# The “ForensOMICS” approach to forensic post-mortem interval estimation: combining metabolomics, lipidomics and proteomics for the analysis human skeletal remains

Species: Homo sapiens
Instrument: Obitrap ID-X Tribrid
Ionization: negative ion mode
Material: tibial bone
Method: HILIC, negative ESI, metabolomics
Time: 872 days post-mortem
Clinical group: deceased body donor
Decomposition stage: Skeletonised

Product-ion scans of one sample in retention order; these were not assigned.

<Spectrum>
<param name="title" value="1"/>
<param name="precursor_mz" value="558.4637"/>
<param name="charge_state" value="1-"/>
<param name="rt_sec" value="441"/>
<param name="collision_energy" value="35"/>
<MZ>132.1549 140.0254 381.8923 391.0982 451.1165 474.8857 488.2268</MZ>
<rel_int>88 87 83 86 100 89 83</rel_int>
</Spectrum>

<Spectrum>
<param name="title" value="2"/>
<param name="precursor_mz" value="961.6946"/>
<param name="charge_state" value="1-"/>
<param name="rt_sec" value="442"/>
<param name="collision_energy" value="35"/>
<MZ>172.8535 253.2160 255.1021 255.2313 277.2156 281.2474 293.2106 295.2265 305.9030 410.3106 493.3387 520.5594 722.2119 897.9688</MZ>
<rel_int>11 100 14 41 18 50 54 38 16 15 18 17 15 15</rel_int>
</Spectrum>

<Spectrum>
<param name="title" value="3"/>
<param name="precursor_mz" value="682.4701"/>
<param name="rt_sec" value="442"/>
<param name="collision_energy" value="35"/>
<MZ>113.0236 164.0649 311.7115 315.0735 497.8965</MZ>
<rel_int>100 27 28 30 31</rel_int>
</Spectrum>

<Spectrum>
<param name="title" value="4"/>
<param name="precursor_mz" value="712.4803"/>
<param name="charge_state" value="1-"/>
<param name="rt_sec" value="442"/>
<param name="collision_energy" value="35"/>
<MZ>96.0301 100.9334 104.8619 131.9564 169.0226 277.1747 458.7073 512.7623 554.7094 649.1116 666.5334</MZ>
<rel_int>93 74 78 70 85 81 82 77 83 100 90</rel_int>
</Spectrum>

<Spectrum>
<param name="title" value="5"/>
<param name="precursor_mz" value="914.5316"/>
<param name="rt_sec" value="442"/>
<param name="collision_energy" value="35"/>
<MZ>99.0343 112.9848 140.9718 180.9724 207.8872 213.9531 222.1165 281.2480 344.9341 513.1453 638.4171 723.4508 763.1493 846.6521</MZ>
<rel_int>9 100 16 25 19 18 18 20 19 22 20 19 20 29</rel_int>
</Spectrum>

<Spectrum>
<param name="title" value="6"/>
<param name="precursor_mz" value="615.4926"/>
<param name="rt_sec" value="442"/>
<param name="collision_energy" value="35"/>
<MZ>84.7853 103.8316 119.7581 147.2882 147.2973 147.3067 147.3173 147.3271 147.3362 173.4008 173.4103 189.9919 254.2179 608.4282</MZ>
<rel_int>20 22 19 28 33 61 66 37 34 55 100 21 23 21</rel_int>
</Spectrum>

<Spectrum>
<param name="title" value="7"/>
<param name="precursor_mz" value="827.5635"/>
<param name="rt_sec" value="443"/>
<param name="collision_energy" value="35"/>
<MZ>97.0653 103.0052 126.1097 149.1527 192.9416 258.0421 389.2295 574.1667 827.5600</MZ>
<rel_int>32 16 21 25 27 32 34 33 100</rel_int>
</Spectrum>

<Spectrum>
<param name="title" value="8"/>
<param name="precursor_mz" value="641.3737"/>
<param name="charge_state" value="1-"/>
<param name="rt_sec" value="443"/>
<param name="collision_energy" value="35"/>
<MZ>82.0852 194.7985 227.0454 294.0357 375.9803 379.4602 417.2033 464.2758 465.2720 477.9662 506.3222 507.3212 544.3435 597.3698</MZ>
<rel_int>16 18 21 17 17 18 20 23 84 20 28 61 19 100</rel_int>
</Spectrum>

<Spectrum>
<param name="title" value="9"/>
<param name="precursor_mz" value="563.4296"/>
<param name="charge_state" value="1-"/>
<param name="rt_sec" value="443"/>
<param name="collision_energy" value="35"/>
<MZ>280.8955 320.0980 356.8929 421.0427 563.4295</MZ>
<rel_int>15 19 16 18 100</rel_int>
</Spectrum>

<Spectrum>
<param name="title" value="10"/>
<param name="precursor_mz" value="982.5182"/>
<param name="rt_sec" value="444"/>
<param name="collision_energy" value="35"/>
<MZ>110.9204 112.9849 115.1553 153.1656 161.1138 255.2319 278.3400 279.7594 297.1347 444.1520 608.3298 914.6488</MZ>
<rel_int>29 100 29 31 26 41 34 33 37 51 41 47</rel_int>
</Spectrum>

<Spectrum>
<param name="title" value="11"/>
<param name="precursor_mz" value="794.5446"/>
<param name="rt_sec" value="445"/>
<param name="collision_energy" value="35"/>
<MZ>111.0808 173.0807 229.1070 247.1172 253.2161 254.2193 255.2316 281.2469 282.2507 483.3303 484.3338 512.3655 744.5554 748.5788</MZ>
<rel_int>31 13 12 12 21 12 39 61 15 15 16 17 20 100</rel_int>
</Spectrum>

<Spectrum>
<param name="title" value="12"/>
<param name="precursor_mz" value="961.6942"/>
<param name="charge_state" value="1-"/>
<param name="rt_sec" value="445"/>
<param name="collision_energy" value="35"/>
<MZ>108.8634 128.8949 155.1067 158.9780 253.2159 255.2319 281.2474 293.2105 295.2266 404.8607 425.3846 534.9279 566.1234 888.0099</MZ>
<rel_int>14 16 17 24 100 33 72 62 33 23 23 22 25 26</rel_int>
</Spectrum>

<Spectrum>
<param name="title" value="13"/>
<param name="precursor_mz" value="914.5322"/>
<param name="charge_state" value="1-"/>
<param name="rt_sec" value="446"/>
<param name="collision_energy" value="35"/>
<MZ>112.9849 180.9714 181.1227 225.1123 232.9173 249.1610 281.2467 284.2729 290.1422 335.7153 702.4496 795.8570 846.6498 867.3934</MZ>
<rel_int>96 20 21 34 23 17 41 23 20 23 23 21 100 24</rel_int>
</Spectrum>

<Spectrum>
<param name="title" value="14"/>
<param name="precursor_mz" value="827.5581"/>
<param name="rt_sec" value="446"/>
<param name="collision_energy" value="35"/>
<MZ>96.9594 96.9688 128.8657 130.9114 146.0507 153.8563 203.1755 212.2254 214.0803 250.3032 333.9762 343.2448 510.0983 827.5573</MZ>
<rel_int>100 29 18 22 23 20 25 25 27 27 28 30 27 61</rel_int>
</Spectrum>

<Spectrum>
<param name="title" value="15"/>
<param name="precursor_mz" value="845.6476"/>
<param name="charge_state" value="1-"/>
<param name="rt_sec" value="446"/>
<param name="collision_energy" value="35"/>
<MZ>112.9850 163.1120 181.1224 197.1172 199.1330 207.1016 225.1120 243.1225 281.2472 283.2630 299.1483 317.1590 581.4034 845.6474</MZ>
<rel_int>4 7 21 3 5 9 26 15 59 3 5 6 45 100</rel_int>
</Spectrum>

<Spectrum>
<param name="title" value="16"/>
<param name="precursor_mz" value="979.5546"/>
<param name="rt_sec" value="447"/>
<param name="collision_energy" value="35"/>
<MZ>109.0651 112.9850 114.0743 130.0933 173.8840 182.1212 183.0571 193.0352 255.2317 281.6977 333.7298 483.0616 813.5054</MZ>
<rel_int>33 96 49 47 50 57 59 51 100 59 60 58 59</rel_int>
</Spectrum>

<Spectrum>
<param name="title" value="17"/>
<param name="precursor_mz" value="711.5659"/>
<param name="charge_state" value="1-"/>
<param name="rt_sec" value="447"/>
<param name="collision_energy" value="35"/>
<MZ>101.0090 105.9148 125.0974 147.0974 192.8613 284.9861 305.8436 307.2534</MZ>
<rel_int>96 91 100 79 82 89 89 77</rel_int>
</Spectrum>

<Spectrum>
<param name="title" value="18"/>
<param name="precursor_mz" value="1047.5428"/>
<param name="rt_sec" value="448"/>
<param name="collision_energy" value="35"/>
<MZ>165.1360 169.1297 180.9548 192.8851 195.8183 204.0515 204.1152 242.0529 308.0865</MZ>
<rel_int>80 78 73 83 71 92 82 88 100</rel_int>
</Spectrum>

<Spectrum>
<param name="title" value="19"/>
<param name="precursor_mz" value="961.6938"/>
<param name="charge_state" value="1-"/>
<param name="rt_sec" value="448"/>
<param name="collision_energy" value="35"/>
<MZ>112.9590 118.9228 159.9275 242.7661 253.2159 255.2308 281.2468 295.2263 310.7953 352.1413 460.1224 642.2626 643.9988 661.8509</MZ>
<rel_int>15 15 22 23 77 35 100 32 24 24 28 27 30 26</rel_int>
</Spectrum>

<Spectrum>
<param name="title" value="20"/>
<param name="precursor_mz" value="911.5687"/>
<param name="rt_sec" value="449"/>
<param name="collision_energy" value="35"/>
<MZ>97.1132 106.0472 112.9849 112.9890 127.1127 148.8646 180.9722 194.0400 227.9707 255.2310 637.2847 665.2726 713.1863 715.5746</MZ>
<rel_int>8 9 100 18 8 11 25 13 12 13 13 13 14 56</rel_int>
</Spectrum>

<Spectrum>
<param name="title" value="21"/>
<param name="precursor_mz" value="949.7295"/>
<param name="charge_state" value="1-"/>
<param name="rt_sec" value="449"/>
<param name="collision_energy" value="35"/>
<MZ>115.0759 125.0964 162.0193 162.8952 190.7737 255.2314 273.7067 281.2462 519.2383 715.3793 904.6227 941.9514</MZ>
<rel_int>77 48 51 48 53 85 54 100 54 56 62 60</rel_int>
</Spectrum>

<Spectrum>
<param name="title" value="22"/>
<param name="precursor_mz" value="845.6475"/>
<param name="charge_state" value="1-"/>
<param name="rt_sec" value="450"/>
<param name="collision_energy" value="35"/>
<MZ>181.1227 209.1534 217.0868 225.1119 226.1154 235.0954 281.2471 282.2507 427.1982 582.4077 583.4144 656.3511 783.5745 836.9435</MZ>
<rel_int>27 25 22 59 37 32 100 60 22 33 54 24 32 21</rel_int>
</Spectrum>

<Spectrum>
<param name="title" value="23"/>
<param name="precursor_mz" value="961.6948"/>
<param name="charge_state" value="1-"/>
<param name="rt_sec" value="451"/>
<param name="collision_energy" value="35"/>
<MZ>174.9550 253.2156 255.2315 256.0391 265.3191 281.2472 282.2509 293.2102 295.2256 391.4768 605.3691 642.5494 724.3116 847.7802</MZ>
<rel_int>26 33 46 16 18 100 18 24 17 15 16 16 16 20</rel_int>
</Spectrum>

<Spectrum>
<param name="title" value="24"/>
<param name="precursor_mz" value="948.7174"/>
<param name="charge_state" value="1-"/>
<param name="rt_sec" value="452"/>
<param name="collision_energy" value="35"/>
<MZ>255.2316 281.2478 367.2038 464.8124 578.0811 604.1803 677.5457 779.0076</MZ>
<rel_int>81 100 57 61 63 63 67 78</rel_int>
</Spectrum>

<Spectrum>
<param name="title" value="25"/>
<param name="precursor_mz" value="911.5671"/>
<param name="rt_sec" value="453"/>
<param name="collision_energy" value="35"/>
<MZ>112.9849 161.0853 295.2276 560.7068 785.2832 894.3492</MZ>
<rel_int>100 69 72 78 89 92</rel_int>
</Spectrum>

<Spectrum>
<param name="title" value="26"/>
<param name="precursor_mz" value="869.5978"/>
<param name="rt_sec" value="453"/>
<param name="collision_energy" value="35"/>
<MZ>112.9849 160.1980 181.7864 235.9650 314.8905 460.0157 499.7721 741.5872</MZ>
<rel_int>100 19 18 21 21 29 23 36</rel_int>
</Spectrum>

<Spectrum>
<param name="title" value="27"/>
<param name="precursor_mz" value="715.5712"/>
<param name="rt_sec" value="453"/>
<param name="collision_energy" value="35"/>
<MZ>279.8310 440.9822 484.7760 580.6782</MZ>
<rel_int>100 91 92 87</rel_int>
</Spectrum>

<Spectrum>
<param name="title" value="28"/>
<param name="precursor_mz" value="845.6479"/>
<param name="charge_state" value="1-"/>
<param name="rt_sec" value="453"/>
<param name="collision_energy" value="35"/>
<MZ>124.0681 129.9369 180.0956 225.1121 254.2832 255.2332 281.2468 282.2507 298.8583 310.1866 555.8989 582.4059 583.4147 820.4197</MZ>
<rel_int>17 19 21 35 24 37 100 35 25 28 31 31 42 29</rel_int>
</Spectrum>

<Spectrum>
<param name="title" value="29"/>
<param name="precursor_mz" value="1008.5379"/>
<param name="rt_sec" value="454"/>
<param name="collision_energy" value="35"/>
<MZ>100.0135 110.1348 113.0240 117.0467 132.1747 136.0845 180.7954 281.2468 415.0981 481.1112 903.2645</MZ>
<rel_int>53 52 70 63 55 76 65 100 77 90 94</rel_int>
</Spectrum>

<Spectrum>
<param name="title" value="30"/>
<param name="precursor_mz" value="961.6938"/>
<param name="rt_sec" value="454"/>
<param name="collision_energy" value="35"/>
<MZ>112.9854 136.1294 137.1325 143.1067 240.1041 255.2309 281.2471 282.2513 329.1972 521.8661 612.5404 907.7954</MZ>
<rel_int>14 15 15 20 23 48 100 32 19 24 21 27</rel_int>
</Spectrum>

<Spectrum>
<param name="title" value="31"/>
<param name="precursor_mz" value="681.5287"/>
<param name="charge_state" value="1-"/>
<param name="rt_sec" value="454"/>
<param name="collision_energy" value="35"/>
<MZ>92.9033 113.0238 124.0582 154.1525 207.2256 207.8622 381.8613 404.3767 448.9090</MZ>
<rel_int>78 100 88 80 95 81 97 95 84</rel_int>
</Spectrum>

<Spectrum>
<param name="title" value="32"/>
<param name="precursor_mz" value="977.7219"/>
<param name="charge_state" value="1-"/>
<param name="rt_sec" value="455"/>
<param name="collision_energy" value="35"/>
<MZ>125.0965 171.1019 197.1358 242.2626 246.0307 246.9499 253.2161 279.2313 281.2471 400.0782 761.4648 784.3273 791.6361 977.7111</MZ>
<rel_int>12 12 5 6 7 6 13 8 47 7 7 6 9 100</rel_int>
</Spectrum>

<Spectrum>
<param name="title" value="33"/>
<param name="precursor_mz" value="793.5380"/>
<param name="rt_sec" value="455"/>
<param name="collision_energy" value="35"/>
<MZ>111.0808 173.0808 229.1069 247.1173 255.2318 279.2317 281.2471 283.2628 485.3462 509.3472 511.3613 555.3887 747.5757 793.5318</MZ>
<rel_int>37 16 15 14 40 18 22 6 30 22 11 6 100 33</rel_int>
</Spectrum>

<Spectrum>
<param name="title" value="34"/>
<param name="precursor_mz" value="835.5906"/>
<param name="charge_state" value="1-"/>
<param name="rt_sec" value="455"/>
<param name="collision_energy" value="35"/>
<MZ>98.1364 102.9549 195.8781 197.1538 238.7901 255.2314 281.2466 344.3669 368.4120 393.1129 456.6769 699.5584 789.6072</MZ>
<rel_int>5 5 9 10 7 13 24 7 9 8 9 100 50</rel_int>
</Spectrum>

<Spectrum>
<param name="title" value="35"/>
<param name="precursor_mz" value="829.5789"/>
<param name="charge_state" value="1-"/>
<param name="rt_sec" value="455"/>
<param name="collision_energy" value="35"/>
<MZ>125.0962 187.0962 243.1221 253.2156 255.2315 261.1324 279.2310 281.2466 497.3450 499.3596 525.3771 761.5886 769.6099 829.5766</MZ>
<rel_int>36 11 5 13 6 7 7 18 4 5 10 27 26 100</rel_int>
</Spectrum>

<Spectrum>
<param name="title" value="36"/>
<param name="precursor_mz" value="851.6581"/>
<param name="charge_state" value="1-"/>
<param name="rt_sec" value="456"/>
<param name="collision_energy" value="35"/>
<MZ>168.0419 255.2312 793.6193</MZ>
<rel_int>16 5 100</rel_int>
</Spectrum>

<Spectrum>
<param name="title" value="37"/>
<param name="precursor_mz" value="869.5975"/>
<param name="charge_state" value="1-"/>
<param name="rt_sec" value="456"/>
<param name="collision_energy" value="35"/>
<MZ>97.0301 112.9849 131.8577 135.8994 235.0301 265.9776 281.2093 350.1953 558.8032 599.0861 708.7474 741.5855 801.5467</MZ>
<rel_int>9 100 14 11 17 15 15 18 17 22 21 32 84</rel_int>
</Spectrum>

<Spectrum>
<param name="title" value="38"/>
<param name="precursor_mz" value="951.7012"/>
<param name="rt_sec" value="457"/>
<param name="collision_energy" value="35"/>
<MZ>96.9598 97.9726 182.1601 245.7456 255.2323 281.2473 298.7675 462.3759 637.1028 876.7948 951.6948</MZ>
<rel_int>7 7 11 11 22 19 11 15 14 12 100</rel_int>
</Spectrum>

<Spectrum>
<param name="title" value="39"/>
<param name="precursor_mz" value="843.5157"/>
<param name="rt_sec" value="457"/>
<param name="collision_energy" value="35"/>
<MZ>112.9851 243.7736 281.2480 313.1638 321.6560 502.7257 705.5763 716.7828 775.5317 793.6167 811.2438</MZ>
<rel_int>60 55 84 49 57 53 61 58 100 63 59</rel_int>
</Spectrum>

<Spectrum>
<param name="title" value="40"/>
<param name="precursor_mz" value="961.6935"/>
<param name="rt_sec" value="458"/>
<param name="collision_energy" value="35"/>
<MZ>105.0906 108.0305 117.0908 146.9604 174.1749 174.9551 253.2168 255.2315 281.2466 465.3308 472.3007 615.2707 936.2532</MZ>
<rel_int>14 12 15 42 25 46 31 54 100 27 24 27 26</rel_int>
</Spectrum>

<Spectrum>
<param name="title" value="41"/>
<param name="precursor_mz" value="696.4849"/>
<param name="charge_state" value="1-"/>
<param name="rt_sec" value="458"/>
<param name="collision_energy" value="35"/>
<MZ>81.0162 98.9634 100.9329 115.9198 122.0199 122.9987 145.1147 158.9746 258.7679 319.0031 396.1978 505.8086 663.9752</MZ>
<rel_int>35 32 100 44 34 39 35 77 43 38 36 39 47</rel_int>
</Spectrum>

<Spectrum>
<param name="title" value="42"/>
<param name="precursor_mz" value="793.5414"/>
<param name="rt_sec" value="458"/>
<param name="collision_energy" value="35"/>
<MZ>111.0809 155.1069 225.1120 255.2314 269.2465 279.2325 281.2471 485.3454 529.3731 555.3856 558.3981 733.5546 747.5759 793.5298</MZ>
<rel_int>26 19 21 79 27 17 57 14 16 35 16 34 100 73</rel_int>
</Spectrum>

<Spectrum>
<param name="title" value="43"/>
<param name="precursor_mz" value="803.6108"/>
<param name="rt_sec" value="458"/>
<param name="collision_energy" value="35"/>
<MZ>125.0962 187.0962 227.1996 243.1222 253.2158 255.2311 261.1324 281.2467 497.3441 499.3616 519.3254 521.3439 735.5735 743.5933</MZ>
<rel_int>92 39 16 27 47 93 20 19 20 30 16 23 100 78</rel_int>
</Spectrum>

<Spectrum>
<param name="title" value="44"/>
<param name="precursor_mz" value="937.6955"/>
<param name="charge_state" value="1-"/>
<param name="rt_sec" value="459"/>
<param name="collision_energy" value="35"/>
<MZ>94.9101 112.9851 171.8014 184.9363 185.1622 200.0799 214.8380 227.2007 231.8437 253.2162 255.2316 267.1955 281.2466 295.2260</MZ>
<rel_int>13 22 22 22 24 25 28 67 28 31 100 59 51 37</rel_int>
</Spectrum>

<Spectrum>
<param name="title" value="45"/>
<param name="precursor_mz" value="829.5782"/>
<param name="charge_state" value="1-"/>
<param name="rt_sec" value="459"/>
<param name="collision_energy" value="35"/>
<MZ>125.0962 187.0963 243.1222 253.2156 261.1328 279.2313 281.2467 497.3460 519.3282 525.3772 547.3586 761.5898 769.6090 829.5771</MZ>
<rel_int>32 15 11 18 9 5 32 7 5 11 8 29 8 100</rel_int>
</Spectrum>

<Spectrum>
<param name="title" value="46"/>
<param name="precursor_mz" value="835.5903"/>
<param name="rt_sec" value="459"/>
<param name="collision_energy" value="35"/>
<MZ>125.0963 126.0999 197.1530 281.2474 282.2502 283.2625 347.7013 421.1462 524.3657 525.3693 526.3839 527.3854 699.5580 789.6100</MZ>
<rel_int>39 14 10 28 11 16 11 9 8 15 10 11 97 100</rel_int>
</Spectrum>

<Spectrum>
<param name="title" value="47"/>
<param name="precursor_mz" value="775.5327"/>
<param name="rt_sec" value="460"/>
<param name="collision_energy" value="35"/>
<MZ>111.0811 113.0237 168.0421 210.1402 353.2438 382.7220 463.2876 512.3621 527.8563 597.3840 715.5736 729.4788 767.3499</MZ>
<rel_int>6 7 14 8 7 7 9 8 7 11 100 15 9</rel_int>
</Spectrum>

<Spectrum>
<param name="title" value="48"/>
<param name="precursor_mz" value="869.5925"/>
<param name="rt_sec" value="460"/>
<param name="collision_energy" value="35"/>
<MZ>112.9851 116.0112 118.8702 125.8880 170.1766 195.1202 204.0100 326.1361 332.2968 486.2850 715.7171 732.1834 737.7872 801.5442</MZ>
<rel_int>26 24 24 29 33 30 29 37 32 38 38 42 33 100</rel_int>
</Spectrum>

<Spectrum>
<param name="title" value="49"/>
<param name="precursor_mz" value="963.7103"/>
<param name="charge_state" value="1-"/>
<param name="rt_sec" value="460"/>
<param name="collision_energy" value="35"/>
<MZ>195.8920 216.7825 253.2158 255.2321 277.2173 281.2469 293.2109 295.2263 304.8961 340.9447 401.2470 438.7944 676.7220</MZ>
<rel_int>14 15 100 24 16 73 44 32 14 15 15 18 15</rel_int>
</Spectrum>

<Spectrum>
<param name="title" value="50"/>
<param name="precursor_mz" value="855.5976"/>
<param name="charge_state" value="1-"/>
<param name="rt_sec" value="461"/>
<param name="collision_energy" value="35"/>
<MZ>125.0961 182.9999 190.8618 192.2321 198.1651 231.7806 276.2946 279.2314 281.2478 347.4245 627.0044 760.8698 788.6093 796.5811</MZ>
<rel_int>58 28 28 26 29 31 30 100 42 31 35 38 72 59</rel_int>
</Spectrum>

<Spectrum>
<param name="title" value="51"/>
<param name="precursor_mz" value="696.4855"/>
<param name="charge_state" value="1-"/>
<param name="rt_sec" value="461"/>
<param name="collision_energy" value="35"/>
<MZ>100.9329 115.9200 158.9746</MZ>
<rel_int>90 52 100</rel_int>
</Spectrum>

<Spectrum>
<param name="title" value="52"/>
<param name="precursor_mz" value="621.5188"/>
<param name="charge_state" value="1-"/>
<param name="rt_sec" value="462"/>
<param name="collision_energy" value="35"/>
<MZ>78.0303 82.9536 83.0244 84.0085 109.9699 192.9624 223.1330 237.2220 270.9969 280.2635 351.1808 426.9703 536.5034</MZ>
<rel_int>4 6 4 100 4 4 6 7 4 13 7 4 48</rel_int>
</Spectrum>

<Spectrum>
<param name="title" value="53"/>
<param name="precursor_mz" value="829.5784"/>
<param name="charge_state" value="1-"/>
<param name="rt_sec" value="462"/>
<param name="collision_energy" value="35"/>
<MZ>125.0962 187.0961 209.0783 243.1218 253.2153 261.1324 281.2465 497.3447 519.3267 525.3767 547.3568 761.5897 769.6103 829.5765</MZ>
<rel_int>28 14 4 9 23 10 29 11 9 7 5 27 7 100</rel_int>
</Spectrum>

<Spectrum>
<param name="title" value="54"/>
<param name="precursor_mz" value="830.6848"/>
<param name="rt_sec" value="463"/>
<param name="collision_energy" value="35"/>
<MZ>221.1532 236.1038 279.2312 281.2468 283.2625 293.1740 770.5669</MZ>
<rel_int>5 6 76 16 28 7 100</rel_int>
</Spectrum>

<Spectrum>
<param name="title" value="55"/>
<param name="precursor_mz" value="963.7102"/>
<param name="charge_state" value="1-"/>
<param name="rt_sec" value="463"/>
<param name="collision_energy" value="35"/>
<MZ>203.9818 253.2159 255.2313 267.1952 279.2313 281.2473 293.2101 295.2267 297.2419 473.3095 492.0983 518.1245 687.9384 818.8712</MZ>
<rel_int>11 100 26 17 14 73 35 24 31 11 12 12 13 12</rel_int>
</Spectrum>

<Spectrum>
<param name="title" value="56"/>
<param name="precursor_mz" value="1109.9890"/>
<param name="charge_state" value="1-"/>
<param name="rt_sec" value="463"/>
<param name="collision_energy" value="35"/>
<MZ>112.9849 113.0696 154.1987 232.9748 249.1444 281.7238 293.2982 377.7668 518.5117 572.4786 665.7128 979.9581</MZ>
<rel_int>6 5 5 6 6 7 8 6 7 100 8 7</rel_int>
</Spectrum>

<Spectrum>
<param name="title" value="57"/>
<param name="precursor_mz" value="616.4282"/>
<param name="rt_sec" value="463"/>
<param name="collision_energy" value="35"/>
<MZ>78.9183 375.2380 462.2844 480.2953 552.3341 554.3115 570.3452</MZ>
<rel_int>30 16 12 100 5 8 65</rel_int>
</Spectrum>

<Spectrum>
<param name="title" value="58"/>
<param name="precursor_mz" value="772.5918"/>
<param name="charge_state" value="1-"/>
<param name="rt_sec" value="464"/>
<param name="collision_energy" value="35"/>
<MZ>308.2933 375.2374 462.2841 480.2950 489.3231 564.5334 594.3806 726.4771 726.5856</MZ>
<rel_int>6 14 75 6 7 18 100 68 72</rel_int>
</Spectrum>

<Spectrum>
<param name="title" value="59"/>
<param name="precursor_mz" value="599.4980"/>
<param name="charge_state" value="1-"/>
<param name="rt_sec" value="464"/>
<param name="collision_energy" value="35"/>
<MZ>148.9012 165.2010 247.1400 278.1209 281.7044 296.7206 307.9490 421.3790 463.2713 518.9440 553.3218</MZ>
<rel_int>15 15 15 15 15 16 17 17 100 18 43</rel_int>
</Spectrum>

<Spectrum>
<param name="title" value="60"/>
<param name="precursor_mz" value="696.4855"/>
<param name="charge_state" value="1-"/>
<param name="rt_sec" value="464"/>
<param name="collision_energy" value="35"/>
<MZ>100.9329 115.9200 158.9746</MZ>
<rel_int>83 60 100</rel_int>
</Spectrum>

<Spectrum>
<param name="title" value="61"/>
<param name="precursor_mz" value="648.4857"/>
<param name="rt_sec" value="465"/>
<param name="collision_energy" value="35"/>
<MZ>110.9751 173.4008 173.4102</MZ>
<rel_int>100 11 25</rel_int>
</Spectrum>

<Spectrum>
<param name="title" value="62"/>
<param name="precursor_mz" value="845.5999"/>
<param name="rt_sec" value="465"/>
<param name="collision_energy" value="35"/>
<MZ>99.0081 112.9849 125.0964 152.9805 181.1224 207.1011 216.9653 225.1119 243.1225 281.2469 299.1473 581.4029 619.7815 717.5894</MZ>
<rel_int>20 30 9 8 17 24 8 75 23 100 10 91 8 15</rel_int>
</Spectrum>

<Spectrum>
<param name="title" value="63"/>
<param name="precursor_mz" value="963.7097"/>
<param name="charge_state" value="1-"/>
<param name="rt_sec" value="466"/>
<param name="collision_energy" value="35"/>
<MZ>253.2160 255.2314 267.1942 279.2311 281.2469 293.2109 295.2262 297.2421 309.2065 361.0110 509.0732 583.8830 720.0291 917.7058</MZ>
<rel_int>77 41 19 15 100 65 32 20 13 11 13 12 13 14</rel_int>
</Spectrum>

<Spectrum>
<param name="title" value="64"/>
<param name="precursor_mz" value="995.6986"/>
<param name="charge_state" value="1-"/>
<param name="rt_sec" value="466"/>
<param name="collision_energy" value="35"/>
<MZ>183.8161 202.1621 235.0708 253.2150 255.2318 281.2473 321.9812 350.8170 384.2135 447.2941 561.5815 593.3640 646.6223 727.2802</MZ>
<rel_int>22 22 24 48 100 40 24 24 25 26 27 29 23 28</rel_int>
</Spectrum>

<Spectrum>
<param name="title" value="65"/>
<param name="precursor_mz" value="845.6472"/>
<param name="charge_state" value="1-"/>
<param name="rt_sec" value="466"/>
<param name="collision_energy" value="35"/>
<MZ>140.9766 150.0175 225.1117 281.2467 282.2500 319.0844 401.7335 441.1211 472.3138 533.1369 554.3814 555.3920 583.4185 787.6285</MZ>
<rel_int>28 25 45 100 41 30 36 33 40 38 32 33 66 35</rel_int>
</Spectrum>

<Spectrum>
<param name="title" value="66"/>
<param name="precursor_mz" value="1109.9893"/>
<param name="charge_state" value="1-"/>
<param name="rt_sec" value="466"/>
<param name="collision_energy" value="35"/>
<MZ>109.1350 112.9851 117.8651 259.9521 281.2475 572.4790 703.9947 717.5851 802.4758 808.1107</MZ>
<rel_int>13 12 12 18 18 100 17 20 18 20</rel_int>
</Spectrum>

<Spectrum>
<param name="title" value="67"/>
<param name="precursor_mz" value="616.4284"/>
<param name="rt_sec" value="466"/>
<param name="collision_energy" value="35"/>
<MZ>78.9182 375.2367 462.2832 480.2949 554.3129 570.3446</MZ>
<rel_int>24 11 13 100 7 67</rel_int>
</Spectrum>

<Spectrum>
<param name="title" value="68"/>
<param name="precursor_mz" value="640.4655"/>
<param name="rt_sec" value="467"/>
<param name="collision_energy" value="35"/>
<MZ>102.9563 139.0552 146.8844 402.7738 402.9756 470.3829 588.1666</MZ>
<rel_int>100 71 69 62 71 70 59</rel_int>
</Spectrum>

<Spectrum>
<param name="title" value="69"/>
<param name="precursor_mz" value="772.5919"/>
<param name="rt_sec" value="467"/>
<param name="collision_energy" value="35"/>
<MZ>375.2366 462.2840 489.3224 564.5336 594.3808 726.4775 726.5859</MZ>
<rel_int>9 69 6 10 100 67 51</rel_int>
</Spectrum>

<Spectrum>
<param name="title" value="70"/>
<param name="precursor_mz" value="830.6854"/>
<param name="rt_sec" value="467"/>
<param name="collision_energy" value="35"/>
<MZ>125.0964 187.0966 220.1455 221.1533 236.1038 255.2315 256.2350 279.2314 281.2468 283.2626 293.1746 500.3668 762.5949 770.5674</MZ>
<rel_int>15 7 10 31 35 19 9 77 34 20 25 7 22 100</rel_int>
</Spectrum>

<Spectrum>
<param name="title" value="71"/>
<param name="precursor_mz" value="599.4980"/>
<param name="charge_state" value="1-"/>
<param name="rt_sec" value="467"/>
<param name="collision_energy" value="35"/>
<MZ>93.0371 181.0573 463.2727 553.3210</MZ>
<rel_int>21 19 100 65</rel_int>
</Spectrum>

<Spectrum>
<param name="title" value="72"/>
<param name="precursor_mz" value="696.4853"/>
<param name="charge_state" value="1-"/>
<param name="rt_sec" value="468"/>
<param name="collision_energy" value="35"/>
<MZ>100.9329 115.9200 158.9746</MZ>
<rel_int>93 55 100</rel_int>
</Spectrum>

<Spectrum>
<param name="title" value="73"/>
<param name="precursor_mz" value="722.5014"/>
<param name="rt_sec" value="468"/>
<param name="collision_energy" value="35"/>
<MZ>83.0502 100.9337 115.9205 158.9759 381.6728 458.3181</MZ>
<rel_int>100 58 28 68 16 31</rel_int>
</Spectrum>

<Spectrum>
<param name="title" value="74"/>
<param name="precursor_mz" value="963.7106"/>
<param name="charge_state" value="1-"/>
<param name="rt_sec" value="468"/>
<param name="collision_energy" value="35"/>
<MZ>253.2154 255.2314 267.1955 278.8694 281.2468 291.1947 293.2103 295.2260 297.2418 304.0058 309.2060 395.7860 406.8795 915.9011</MZ>
<rel_int>48 80 12 11 100 15 73 29 16 10 15 12 10 11</rel_int>
</Spectrum>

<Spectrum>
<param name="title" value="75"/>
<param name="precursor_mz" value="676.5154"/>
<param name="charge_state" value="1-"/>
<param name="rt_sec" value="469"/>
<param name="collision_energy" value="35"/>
<MZ>96.1293 112.9849 139.0062 172.1806 263.1136 305.2489 412.8516</MZ>
<rel_int>9 68 100 10 10 10 11</rel_int>
</Spectrum>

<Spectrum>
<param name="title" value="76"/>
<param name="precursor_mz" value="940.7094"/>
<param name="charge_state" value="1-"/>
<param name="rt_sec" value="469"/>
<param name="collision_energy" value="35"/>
<MZ>100.0151 122.0144 387.8515 409.9154 417.1522 599.9845 769.0168 800.4329</MZ>
<rel_int>42 49 92 73 74 90 98 100</rel_int>
</Spectrum>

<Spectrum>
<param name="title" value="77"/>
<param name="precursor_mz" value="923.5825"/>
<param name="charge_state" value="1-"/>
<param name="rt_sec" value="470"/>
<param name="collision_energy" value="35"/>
<MZ>94.9332 112.9850 125.0963 170.0785 210.2402 276.2595 279.2314 281.2473 328.0075 476.9965 530.1234 598.4500 825.5645 855.5952</MZ>
<rel_int>17 30 23 25 29 29 32 50 31 29 32 38 36 100</rel_int>
</Spectrum>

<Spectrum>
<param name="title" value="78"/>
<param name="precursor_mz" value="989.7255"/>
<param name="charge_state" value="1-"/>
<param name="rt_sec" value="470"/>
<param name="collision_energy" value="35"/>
<MZ>112.9850 221.9765 224.9712 279.2314 281.2469 291.1952 293.2106 295.2260 297.2408 298.8291 358.6801 446.3752 570.5997 661.3282</MZ>
<rel_int>13 10 10 47 100 28 81 49 14 12 11 13 12 13</rel_int>
</Spectrum>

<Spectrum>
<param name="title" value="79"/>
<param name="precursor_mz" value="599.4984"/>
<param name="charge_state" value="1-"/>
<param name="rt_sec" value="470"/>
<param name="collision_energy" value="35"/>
<MZ>215.7894 274.7144 437.0569 463.2716 542.3254 553.3218</MZ>
<rel_int>17 17 18 100 18 56</rel_int>
</Spectrum>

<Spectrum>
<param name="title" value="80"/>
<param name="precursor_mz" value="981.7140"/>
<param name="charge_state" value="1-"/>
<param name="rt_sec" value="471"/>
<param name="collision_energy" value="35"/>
<MZ>97.9443 165.8189 236.8999 255.2314 281.2467 295.2263 297.2418 302.8757 647.1429 981.7274</MZ>
<rel_int>11 17 18 100 39 38 25 20 20 30</rel_int>
</Spectrum>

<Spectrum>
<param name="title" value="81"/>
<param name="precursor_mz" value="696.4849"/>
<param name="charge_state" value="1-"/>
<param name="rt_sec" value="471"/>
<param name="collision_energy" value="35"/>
<MZ>100.9329 101.0402 115.9199 158.9745 192.0257 216.2616 254.1595 467.2279 598.3895</MZ>
<rel_int>100 17 51 66 23 17 18 20 17</rel_int>
</Spectrum>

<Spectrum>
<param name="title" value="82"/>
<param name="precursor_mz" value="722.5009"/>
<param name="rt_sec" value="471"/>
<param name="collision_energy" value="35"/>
<MZ>83.0502 100.9337 115.9209 145.0503 158.9757 222.0826 255.2331 256.2361 273.2940 282.2528 348.3433 457.3163 458.3216 476.7163</MZ>
<rel_int>100 93 45 21 87 13 25 16 13 12 12 19 27 12</rel_int>
</Spectrum>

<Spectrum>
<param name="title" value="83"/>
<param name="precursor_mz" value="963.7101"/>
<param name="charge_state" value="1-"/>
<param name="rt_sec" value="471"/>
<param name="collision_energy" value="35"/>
<MZ>174.9640 253.2160 255.1891 255.2314 262.1355 267.2413 280.3351 281.2470 291.1956 293.2107 295.2261 559.2973 595.2653 756.4011</MZ>
<rel_int>5 11 5 100 5 5 5 20 16 57 29 5 6 6</rel_int>
</Spectrum>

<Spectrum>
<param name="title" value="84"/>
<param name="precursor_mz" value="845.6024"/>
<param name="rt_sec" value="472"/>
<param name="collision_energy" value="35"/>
<MZ>124.9923 150.8251 185.9072 225.1112 263.8544 281.2466 302.8584 401.2677 463.1971 469.0198 581.4032 606.2303 719.3142 785.6148</MZ>
<rel_int>42 49 45 100 54 75 63 56 54 63 85 67 63 72</rel_int>
</Spectrum>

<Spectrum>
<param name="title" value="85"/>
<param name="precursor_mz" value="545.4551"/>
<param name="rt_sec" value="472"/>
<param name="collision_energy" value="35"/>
<MZ>125.0400 125.0670 175.0693 216.8405 267.2705 292.8409 313.7336 382.0014 467.8642 481.2982 487.4158 499.3077 545.4557</MZ>
<rel_int>7 6 8 7 9 8 7 7 8 16 13 24 100</rel_int>
</Spectrum>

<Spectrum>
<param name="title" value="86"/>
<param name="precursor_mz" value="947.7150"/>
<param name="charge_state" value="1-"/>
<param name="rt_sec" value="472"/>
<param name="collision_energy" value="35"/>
<MZ>107.0159 165.1968 253.2156 281.2468 382.8845 469.3536 510.6085 513.8578 600.9146 706.4883 879.5501</MZ>
<rel_int>36 54 100 66 63 74 67 73 62 69 78</rel_int>
</Spectrum>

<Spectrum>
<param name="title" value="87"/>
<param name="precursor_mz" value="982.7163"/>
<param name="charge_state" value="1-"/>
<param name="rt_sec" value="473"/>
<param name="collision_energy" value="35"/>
<MZ>100.0153 102.0658 242.9279 255.2316 329.7208 388.9938 755.0622 767.1400 982.7116</MZ>
<rel_int>32 42 62 100 54 71 62 65 78</rel_int>
</Spectrum>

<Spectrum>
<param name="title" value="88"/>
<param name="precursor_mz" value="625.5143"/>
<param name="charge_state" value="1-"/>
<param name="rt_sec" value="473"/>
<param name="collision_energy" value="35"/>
<MZ>99.9878 119.9137 190.1467 221.1527 236.1044 293.1743 299.7818 315.0612 338.8667 384.3288 447.1588 494.8317 554.3882</MZ>
<rel_int>40 42 42 78 93 100 41 63 51 48 92 46 41</rel_int>
</Spectrum>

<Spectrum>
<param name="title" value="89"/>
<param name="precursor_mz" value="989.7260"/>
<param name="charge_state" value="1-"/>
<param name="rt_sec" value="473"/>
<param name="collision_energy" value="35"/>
<MZ>279.2314 281.2469 291.1947 293.2105 295.2260 309.2059</MZ>
<rel_int>12 100 9 56 23 9</rel_int>
</Spectrum>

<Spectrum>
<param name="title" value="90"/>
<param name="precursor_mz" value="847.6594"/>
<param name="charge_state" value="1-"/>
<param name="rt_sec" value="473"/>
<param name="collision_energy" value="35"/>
<MZ>141.9759 145.1203 168.0425 254.1800 259.7657 281.2473 283.2628 452.5514 474.6907 592.7193 627.5178 787.6306 801.6202 847.6616</MZ>
<rel_int>5 5 14 7 7 13 9 6 7 7 7 100 9 87</rel_int>
</Spectrum>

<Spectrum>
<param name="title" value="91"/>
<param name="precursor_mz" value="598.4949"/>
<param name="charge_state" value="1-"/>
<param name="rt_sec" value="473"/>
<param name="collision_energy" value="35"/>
<MZ>82.0328 154.8560 267.7096 275.1026 291.1606 337.0487 379.0726 464.2732 520.5057 549.9728 554.3237 554.3692 589.1492</MZ>
<rel_int>39 44 42 39 43 48 44 100 46 44 65 92 43</rel_int>
</Spectrum>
